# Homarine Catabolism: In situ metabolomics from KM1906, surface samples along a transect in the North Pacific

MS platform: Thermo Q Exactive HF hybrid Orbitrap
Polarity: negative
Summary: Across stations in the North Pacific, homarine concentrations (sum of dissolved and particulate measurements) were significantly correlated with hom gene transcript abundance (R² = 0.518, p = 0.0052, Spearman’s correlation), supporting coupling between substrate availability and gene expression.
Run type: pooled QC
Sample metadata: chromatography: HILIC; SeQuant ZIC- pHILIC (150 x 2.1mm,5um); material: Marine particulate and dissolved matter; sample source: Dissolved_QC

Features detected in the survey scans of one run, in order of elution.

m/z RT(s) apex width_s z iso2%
269.249 62 9.2e4 81 - -
173.118 62 5.8e4 31 - -
118.917 63 1.0e5 31 - -
227.332 63 7.0e4 15 - -
155.946 63 5.5e4 17 - -
165.040 64 5.0e4 10 - -
285.271 64 4.8e4 14 - -
320.896 64 4.7e4 7 - -
238.128 65 7.5e4 79 - -
107.035 66 2.1e5 4 - -
132.056 66 2.1e5 4 - -
120.056 66 1.3e5 5 - -
130.040 66 1.0e5 7 - -
105.045 66 8.4e4 11 - -
121.051 66 7.1e4 17 - -
212.131 67 1.0e5 30 - -
276.932 67 5.8e4 30 - -
187.061 67 5.7e4 9 - -
109.941 67 1.7e5 75 - -
208.934 68 8.2e4 75 - -
174.954 68 8.0e4 70 - -
128.034 68 5.5e4 39 - -
111.019 68 4.3e4 23 - -
136.941 69 5.3e4 13 - -
337.907 70 1.5e5 80 - -
165.019 71 5.9e4 40 - -
206.046 71 5.3e4 23 - -
109.040 72 1.8e5 15 - -
82.040 72 1.4e5 5 - -
134.035 72 7.0e4 28 - -
65.013 72 5.9e4 27 - -
107.024 72 4.3e4 7 - -
95.024 72 4.3e4 17 - -
78.966 73 1.3e5 89 - -
162.959 73 7.6e4 72 - -
92.024 73 6.8e4 31 - -
138.066 73 4.4e4 9 - -
227.327 74 7.2e4 19 - -
292.892 74 6.3e4 31 - -
112.998 74 4.9e4 11 - -
